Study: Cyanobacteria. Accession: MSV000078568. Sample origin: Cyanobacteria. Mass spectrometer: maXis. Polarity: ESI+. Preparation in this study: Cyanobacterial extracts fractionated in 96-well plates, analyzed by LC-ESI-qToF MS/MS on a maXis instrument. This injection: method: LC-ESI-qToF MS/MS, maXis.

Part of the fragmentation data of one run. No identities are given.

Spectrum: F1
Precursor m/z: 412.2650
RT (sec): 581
120.0811 = 25
121.0636 = 11
122.0992 = 13
138.0912 = 100
156.0586 = 16
174.0674 = 21
224.2005 = 11
344.2589 = 34
346.2692 = 11
376.2828 = 19
377.2877 = 12
380.2339 = 13
381.2343 = 12
410.4718 = 72

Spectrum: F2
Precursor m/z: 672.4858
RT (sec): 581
131.0797 = 9
146.1205 = 8
158.9734 = 9
263.2356 = 8
355.2243 = 8
362.9312 = 7
367.1931 = 8
405.2552 = 10
417.2601 = 32
418.2685 = 12
626.3422 = 8
669.4036 = 10
670.4600 = 9
672.4791 = 100

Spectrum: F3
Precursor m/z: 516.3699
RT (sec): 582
108.0823 = 5
149.0981 = 5
158.9654 = 8
187.8970 = 6
201.1693 = 5
392.2544 = 6
396.2527 = 5
404.2366 = 5
405.2525 = 7
411.2857 = 5
420.1421 = 6
432.7814 = 5
481.3189 = 5
516.3656 = 100

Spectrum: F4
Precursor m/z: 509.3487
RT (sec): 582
111.1183 = 7
161.1362 = 8
361.9775 = 8
373.2124 = 8
382.2578 = 10
386.1111 = 6
396.9461 = 7
477.7329 = 6
489.4200 = 6
499.3480 = 7
500.1754 = 9
507.3303 = 9
507.3685 = 10
509.3452 = 100

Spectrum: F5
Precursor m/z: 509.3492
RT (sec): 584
156.1015 = 3
225.2246 = 3
270.3176 = 3
271.1525 = 3
271.2180 = 3
389.2018 = 3
486.3430 = 3
499.8545 = 3
506.4312 = 6
506.7917 = 3
507.2872 = 4
507.3308 = 3
507.3648 = 3
509.3442 = 100

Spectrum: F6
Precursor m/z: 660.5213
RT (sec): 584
229.1415 = 11
260.8878 = 11
345.1935 = 12
374.7088 = 11
396.2206 = 12
553.8912 = 12
614.4710 = 14
631.5129 = 11
641.9414 = 14
642.4979 = 12
657.4116 = 14
657.5044 = 13
658.4996 = 24
660.5156 = 100

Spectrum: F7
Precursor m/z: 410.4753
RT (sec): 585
120.0807 = 19
121.0769 = 8
138.0921 = 32
146.1063 = 8
156.0519 = 12
174.0686 = 22
207.0277 = 8
234.1597 = 8
344.2572 = 17
376.2874 = 13
377.2835 = 17
380.2371 = 7
406.7180 = 7
410.4716 = 100

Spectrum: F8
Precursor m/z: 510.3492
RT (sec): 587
188.0829 = 5
199.1006 = 5
270.3250 = 7
352.2507 = 6
364.1469 = 5
375.2070 = 5
416.2731 = 6
433.4158 = 5
474.7766 = 6
500.8396 = 6
508.3198 = 7
508.3714 = 9
508.5814 = 100
510.3463 = 51

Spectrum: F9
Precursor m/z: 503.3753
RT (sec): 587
95.0494 = 8
232.8923 = 8
247.0201 = 9
249.0854 = 9
275.1259 = 9
281.0254 = 10
286.3171 = 9
320.9371 = 10
391.3138 = 10
419.2762 = 10
439.0893 = 8
467.2797 = 9
501.3512 = 14
503.3713 = 100

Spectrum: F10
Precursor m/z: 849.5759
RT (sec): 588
241.1019 = 10
285.1377 = 7
316.1958 = 6
343.2132 = 6
387.2488 = 6
404.2318 = 7
417.2214 = 7
431.2784 = 10
475.3080 = 9
563.3582 = 7
635.3855 = 16
636.3944 = 6
706.4602 = 8
849.5700 = 100

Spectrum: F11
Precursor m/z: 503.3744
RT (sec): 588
173.1612 = 9
239.1651 = 9
252.2009 = 10
252.2325 = 9
311.3038 = 10
353.2036 = 10
365.2717 = 9
375.2262 = 10
419.2774 = 13
420.2906 = 10
466.8453 = 10
500.4091 = 10
501.3462 = 21
503.3708 = 100

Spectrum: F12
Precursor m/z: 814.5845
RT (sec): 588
192.0026 = 3
226.9535 = 4
278.2071 = 3
405.2619 = 85
406.2644 = 23
430.3588 = 4
432.3053 = 9
433.3081 = 6
497.3456 = 3
744.3746 = 3
811.5120 = 5
811.5568 = 4
812.5096 = 3
814.5825 = 100

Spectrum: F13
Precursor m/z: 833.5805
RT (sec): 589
237.0557 = 9
259.1399 = 8
357.0358 = 9
365.2070 = 8
410.3239 = 10
454.2870 = 11
454.3673 = 10
524.4683 = 8
575.4244 = 8
763.5002 = 11
765.5435 = 9
830.5948 = 11
831.5533 = 14
833.5728 = 100

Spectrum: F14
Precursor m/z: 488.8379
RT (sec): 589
97.0992 = 14
167.1809 = 17
255.2150 = 18
309.2775 = 15
374.3133 = 17
406.1855 = 14
413.2580 = 20
421.1263 = 14
434.4376 = 13
477.8604 = 13
485.3781 = 20
486.8271 = 17
487.2443 = 17
488.8327 = 100

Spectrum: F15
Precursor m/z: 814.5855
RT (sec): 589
226.9502 = 3
405.2619 = 86
406.2650 = 21
407.2700 = 4
432.3104 = 4
814.5817 = 100

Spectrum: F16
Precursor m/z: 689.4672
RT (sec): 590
160.9697 = 5
278.2083 = 25
279.2095 = 8
365.2296 = 6
434.2440 = 53
435.2438 = 28
436.2419 = 17
437.3823 = 6
626.5238 = 6
675.5681 = 5
686.4414 = 6
686.4611 = 9
687.4973 = 11
689.4636 = 100

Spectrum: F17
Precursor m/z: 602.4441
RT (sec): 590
136.0518 = 7
180.0615 = 6
194.0898 = 5
292.2312 = 5
317.2154 = 7
318.2399 = 7
388.2911 = 6
418.2934 = 6
531.7430 = 5
566.2582 = 5
588.4996 = 7
599.3947 = 6
600.4601 = 10
602.4401 = 100

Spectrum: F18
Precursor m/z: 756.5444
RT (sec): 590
191.1185 = 2
213.1510 = 3
226.9454 = 3
294.1575 = 3
374.2776 = 4
375.2028 = 3
375.2749 = 4
403.2470 = 2
405.2610 = 14
579.8668 = 2
721.4643 = 2
754.5013 = 3
754.5398 = 6
756.5380 = 100

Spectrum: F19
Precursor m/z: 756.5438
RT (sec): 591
117.0712 = 2
239.2017 = 2
329.1805 = 3
362.9289 = 2
389.2220 = 3
405.2620 = 12
406.2666 = 4
459.2404 = 3
738.5978 = 3
753.4183 = 3
753.5377 = 3
754.2596 = 2
754.3854 = 3
756.5382 = 100

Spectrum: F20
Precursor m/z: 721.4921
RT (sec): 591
226.9532 = 7
240.7460 = 5
285.2403 = 5
374.3051 = 5
391.2267 = 5
426.8249 = 5
463.3199 = 5
685.4521 = 7
717.4652 = 5
717.5044 = 8
718.4557 = 8
719.4340 = 6
719.5016 = 10
721.4836 = 100

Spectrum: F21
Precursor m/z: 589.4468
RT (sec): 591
158.9664 = 7
273.2277 = 8
280.2317 = 6
334.2334 = 7
447.2775 = 6
450.8532 = 6
552.5068 = 6
553.3927 = 7
572.4678 = 7
573.3922 = 6
586.3676 = 10
587.3972 = 14
587.4477 = 13
589.4435 = 100

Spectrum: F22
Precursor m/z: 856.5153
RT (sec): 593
120.0937 = 8
223.1274 = 8
266.1725 = 7
419.2855 = 13
453.7176 = 7
466.5308 = 12
521.3549 = 8
614.0988 = 7
644.2479 = 8
739.4572 = 7
773.5345 = 9
823.5325 = 9
854.5401 = 9
856.5123 = 100

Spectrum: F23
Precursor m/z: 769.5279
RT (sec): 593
158.9745 = 7
184.0789 = 6
226.9552 = 12
300.2217 = 10
335.0401 = 7
357.2659 = 12
362.9254 = 12
419.2757 = 7
480.3326 = 10
480.3806 = 7
498.9004 = 31
519.2806 = 10
736.4734 = 7
769.5232 = 100

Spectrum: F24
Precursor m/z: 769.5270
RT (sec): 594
158.9651 = 12
162.0545 = 5
226.9520 = 28
227.9526 = 6
229.1479 = 5
420.2809 = 6
430.9122 = 7
498.8970 = 9
566.8846 = 6
766.5066 = 8
766.5859 = 7
767.5085 = 14
767.5790 = 7
769.5212 = 100

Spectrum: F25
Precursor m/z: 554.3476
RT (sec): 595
120.0435 = 8
164.1093 = 9
222.0634 = 22
330.2409 = 24
334.1902 = 11
365.2090 = 100
366.2133 = 28
367.2065 = 28
368.2101 = 10
397.2009 = 26
399.1975 = 14
467.2978 = 8
551.4193 = 16
552.3615 = 8

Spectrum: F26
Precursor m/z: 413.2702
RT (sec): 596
120.0828 = 11
138.0935 = 26
158.0793 = 9
218.1178 = 9
269.2033 = 9
371.1628 = 13
372.1788 = 14
374.7475 = 9
410.4726 = 57
411.3131 = 10
411.3277 = 9
411.3409 = 15
411.4744 = 24
413.2675 = 100

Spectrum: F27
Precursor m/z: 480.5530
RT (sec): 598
123.1152 = 4
149.0944 = 4
156.1366 = 4
228.2358 = 4
256.2627 = 4
258.3074 = 4
419.3514 = 4
419.4574 = 5
444.3030 = 8
461.7682 = 3
462.4260 = 4
478.2316 = 4
478.5105 = 4
480.5501 = 100

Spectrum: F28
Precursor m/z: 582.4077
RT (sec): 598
214.1601 = 8
234.1965 = 8
235.2177 = 8
280.2117 = 7
430.9167 = 10
502.2694 = 9
513.3671 = 11
562.4800 = 9
563.4415 = 8
564.5073 = 8
565.4296 = 8
579.4188 = 10
580.6304 = 8
582.4033 = 100

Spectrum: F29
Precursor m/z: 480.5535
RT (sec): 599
154.9973 = 3
199.1255 = 3
243.9394 = 3
256.2677 = 3
306.2044 = 4
311.2985 = 3
331.1290 = 3
402.2481 = 3
423.3538 = 4
435.0610 = 3
437.5090 = 3
450.3923 = 3
478.7684 = 3
480.5498 = 100

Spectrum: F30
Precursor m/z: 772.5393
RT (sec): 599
158.9692 = 11
217.0612 = 7
405.2619 = 21
413.2612 = 8
419.2677 = 6
430.8627 = 6
430.9161 = 8
498.9099 = 11
566.8922 = 9
702.8650 = 8
751.5193 = 8
769.5225 = 60
770.5291 = 46
772.5301 = 100

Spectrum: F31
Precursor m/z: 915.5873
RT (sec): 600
158.9788 = 9
226.9519 = 16
270.9725 = 9
330.2425 = 9
522.5981 = 16
523.5934 = 14
530.8525 = 10
642.1032 = 9
646.5986 = 9
765.5419 = 10
896.6653 = 9
911.6198 = 11
913.6116 = 12
915.5776 = 100

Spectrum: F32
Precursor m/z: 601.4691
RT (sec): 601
177.1078 = 6
185.1005 = 5
226.9522 = 7
236.2437 = 5
323.2321 = 5
323.8835 = 5
361.1029 = 5
430.9117 = 5
463.9247 = 6
502.7768 = 6
532.8846 = 5
588.4689 = 6
598.4739 = 6
601.4623 = 100

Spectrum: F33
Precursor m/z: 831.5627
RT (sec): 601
158.9651 = 13
172.0574 = 13
226.9528 = 22
385.3093 = 19
386.2942 = 16
419.2649 = 17
461.2899 = 14
521.1815 = 14
535.3219 = 16
537.3080 = 18
573.3445 = 16
827.4951 = 13
829.5452 = 25
831.5560 = 100

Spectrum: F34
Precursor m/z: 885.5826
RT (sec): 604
226.9543 = 5
301.1389 = 4
410.4688 = 4
411.4775 = 3
413.2674 = 26
414.2700 = 7
419.2781 = 3
494.5629 = 19
495.3006 = 100
495.5699 = 11
496.3058 = 38
497.3105 = 6
514.3279 = 3
885.5723 = 9

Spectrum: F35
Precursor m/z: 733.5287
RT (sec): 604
226.9567 = 13
255.1575 = 4
379.3110 = 4
458.8525 = 6
474.2819 = 4
475.3003 = 5
478.3486 = 7
496.5865 = 4
647.4293 = 4
729.5211 = 4
730.4586 = 4
731.4637 = 5
731.5544 = 5
733.5221 = 100

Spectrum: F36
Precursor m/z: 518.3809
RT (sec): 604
148.1242 = 15
270.3106 = 24
361.1981 = 59
362.1978 = 16
404.8307 = 15
417.2583 = 15
418.2432 = 14
451.3820 = 29
473.3212 = 100
474.3326 = 22
475.3235 = 21
501.7835 = 28
508.3347 = 22
516.3698 = 17

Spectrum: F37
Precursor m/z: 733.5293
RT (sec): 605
147.0845 = 2
224.1956 = 2
226.9479 = 4
271.2142 = 2
291.1750 = 2
430.9100 = 3
441.2794 = 2
570.3555 = 2
664.9365 = 2
730.5143 = 2
731.4709 = 5
731.5248 = 2
731.7127 = 2
733.5236 = 100

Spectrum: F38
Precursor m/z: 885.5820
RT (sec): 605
301.1465 = 15
413.2659 = 29
414.2750 = 26
465.2204 = 11
494.5669 = 75
495.3011 = 100
495.5727 = 34
496.3056 = 35
496.5774 = 18
540.2922 = 11
815.4949 = 13
882.5727 = 17
883.4868 = 13
885.5770 = 17

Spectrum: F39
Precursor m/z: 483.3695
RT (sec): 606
139.1113 = 7
256.2963 = 10
263.1263 = 8
270.3112 = 12
322.6710 = 8
385.3292 = 7
423.1776 = 7
450.2513 = 7
480.5509 = 88
481.2636 = 7
481.3568 = 8
481.5140 = 13
481.5520 = 68
483.3672 = 100

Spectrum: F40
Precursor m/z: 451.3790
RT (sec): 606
95.0550 = 4
166.1248 = 3
190.9806 = 3
239.0383 = 3
314.1920 = 4
372.1673 = 3
374.7166 = 4
413.2698 = 27
414.2684 = 4
432.3879 = 4
435.3472 = 3
449.3431 = 6
449.4072 = 3
451.3750 = 100

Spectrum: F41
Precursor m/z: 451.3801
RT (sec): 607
147.0795 = 4
189.0167 = 4
191.1428 = 4
213.1069 = 5
301.1392 = 8
305.8849 = 5
347.2483 = 4
407.3882 = 4
413.2675 = 16
414.2522 = 5
418.7600 = 4
420.4233 = 4
449.3223 = 5
451.3757 = 100

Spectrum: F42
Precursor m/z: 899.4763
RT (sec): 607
226.9529 = 7
386.2596 = 6
405.2532 = 6
408.2528 = 7
413.2741 = 9
432.3794 = 6
478.2365 = 20
492.8811 = 6
494.5704 = 6
508.5810 = 9
519.2711 = 7
895.5997 = 6
897.5994 = 10
899.4716 = 100

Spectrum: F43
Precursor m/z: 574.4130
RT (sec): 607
91.0512 = 10
137.1282 = 10
145.0691 = 11
158.9636 = 10
167.0930 = 11
185.1385 = 10
214.1583 = 12
226.9569 = 12
235.1319 = 18
323.2250 = 11
365.2097 = 10
383.2772 = 16
509.4158 = 11
574.4072 = 100

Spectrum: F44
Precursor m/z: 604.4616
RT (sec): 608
159.0816 = 13
176.1066 = 23
265.1411 = 12
287.2227 = 23
320.2611 = 23
336.2466 = 16
351.0520 = 12
568.4661 = 14
586.4798 = 55
587.4817 = 20
601.4590 = 21
602.4344 = 17
602.4693 = 20
604.4532 = 100

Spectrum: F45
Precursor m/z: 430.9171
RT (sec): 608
95.0880 = 9
109.1007 = 12
153.1129 = 10
158.9662 = 25
226.9515 = 100
229.1626 = 9
311.2960 = 18
345.1973 = 9
360.3234 = 23
375.7111 = 11
393.3701 = 11
394.3876 = 17
403.2663 = 9
428.2961 = 13

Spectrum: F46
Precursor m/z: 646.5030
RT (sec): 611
158.9640 = 15
191.0690 = 11
238.9066 = 12
278.2170 = 11
319.3134 = 11
474.3568 = 10
514.3012 = 10
578.8564 = 10
603.3926 = 11
620.4079 = 11
643.4348 = 11
643.5109 = 11
644.4798 = 58
646.4981 = 100

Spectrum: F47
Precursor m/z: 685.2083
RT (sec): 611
135.0996 = 22
221.0757 = 22
226.9545 = 32
272.0976 = 21
362.9365 = 20
404.2587 = 20
431.2807 = 24
575.8682 = 19
611.1733 = 43
613.1601 = 24
616.4526 = 51
683.4642 = 28
683.5237 = 21
685.1982 = 100

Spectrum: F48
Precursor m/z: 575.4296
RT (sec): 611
137.0237 = 9
209.0947 = 9
258.1989 = 9
260.1786 = 9
306.2060 = 9
312.1538 = 11
463.3178 = 10
509.4303 = 11
511.2958 = 8
558.4913 = 9
572.4053 = 13
573.3908 = 25
573.4459 = 12
575.4308 = 100

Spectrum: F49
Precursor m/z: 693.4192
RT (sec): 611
143.9572 = 11
226.9519 = 12
231.1343 = 12
360.3241 = 14
420.3303 = 12
536.4059 = 12
561.4437 = 12
628.4553 = 14
630.5098 = 11
689.5251 = 27
690.5217 = 17
691.4594 = 14
691.7559 = 14
693.4111 = 100

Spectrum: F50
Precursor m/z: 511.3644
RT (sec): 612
109.1035 = 4
236.0608 = 3
270.3148 = 5
277.1623 = 4
290.7986 = 4
306.9144 = 7
335.0768 = 4
413.2656 = 4
474.4291 = 5
508.5821 = 89
509.3621 = 8
509.4138 = 7
509.5827 = 65
511.3618 = 100

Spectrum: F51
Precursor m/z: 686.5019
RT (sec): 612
159.1194 = 7
234.1478 = 6
261.1956 = 6
278.1271 = 6
324.1815 = 7
472.7966 = 8
611.1576 = 6
612.1581 = 8
616.4606 = 8
616.5080 = 7
665.9382 = 7
683.4241 = 10
684.4404 = 9
686.4956 = 100

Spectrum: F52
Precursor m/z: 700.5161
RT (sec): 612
158.9670 = 8
159.0341 = 5
226.9513 = 8
360.3177 = 5
404.0343 = 5
405.1350 = 5
405.2541 = 18
406.2657 = 5
430.9131 = 12
447.2774 = 6
634.5027 = 6
698.4955 = 5
698.9861 = 5
700.5110 = 100

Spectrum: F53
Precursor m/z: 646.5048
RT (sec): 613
96.0627 = 13
168.0618 = 12
175.9608 = 11
224.2108 = 14
236.1647 = 12
308.2041 = 11
340.3570 = 12
348.3065 = 12
616.5042 = 12
643.4438 = 12
644.3888 = 12
644.4426 = 17
644.4940 = 51
646.4997 = 100

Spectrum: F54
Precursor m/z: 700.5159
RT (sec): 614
158.9638 = 15
163.1275 = 9
226.9491 = 18
405.2632 = 10
430.9139 = 14
498.9037 = 9
623.5079 = 11
632.4584 = 11
634.4960 = 28
635.5164 = 16
680.9583 = 10
697.4846 = 12
698.4717 = 21
700.5098 = 100

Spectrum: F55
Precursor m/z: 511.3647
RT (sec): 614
102.0948 = 7
243.1350 = 7
243.9424 = 6
270.3242 = 6
290.9611 = 6
308.8887 = 6
315.1838 = 6
321.1393 = 7
442.9863 = 6
489.8202 = 6
508.5804 = 100
509.3577 = 10
509.5847 = 40
511.3598 = 89

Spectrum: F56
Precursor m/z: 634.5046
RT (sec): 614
158.9697 = 9
171.0749 = 5
226.9513 = 15
227.9623 = 6
247.1758 = 5
298.2183 = 5
320.2556 = 5
362.9254 = 7
430.9114 = 8
602.4716 = 24
603.4738 = 10
631.4519 = 10
632.4886 = 10
634.4991 = 100

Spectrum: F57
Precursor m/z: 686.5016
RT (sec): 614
97.0303 = 9
149.0116 = 11
163.1122 = 10
217.1050 = 9
226.9500 = 10
243.9517 = 11
403.2382 = 11
459.2994 = 9
557.5030 = 10
616.4739 = 14
652.4146 = 9
683.4626 = 14
684.4427 = 15
686.4979 = 100

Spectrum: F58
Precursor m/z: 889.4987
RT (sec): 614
158.9677 = 16
226.9498 = 15
413.2593 = 15
434.2435 = 23
478.2330 = 67
479.2326 = 15
480.2398 = 29
488.2405 = 14
761.4794 = 19
841.5107 = 15
885.5745 = 19
887.5020 = 58
887.5880 = 22
889.4917 = 100

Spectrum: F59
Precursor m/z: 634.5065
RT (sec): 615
158.9648 = 12
226.9526 = 28
340.1916 = 10
362.9294 = 34
430.9152 = 42
520.3604 = 11
602.4764 = 25
603.4785 = 27
604.4996 = 13
631.4399 = 15
632.3888 = 15
632.4519 = 15
632.4862 = 23
634.4972 = 100

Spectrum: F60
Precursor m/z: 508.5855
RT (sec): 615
133.0855 = 5
200.0813 = 5
225.0665 = 5
270.3228 = 5
284.2932 = 5
360.3325 = 5
371.1753 = 5
410.0598 = 5
427.3304 = 5
440.1433 = 5
480.5595 = 5
505.3583 = 10
506.4123 = 5
508.5824 = 100
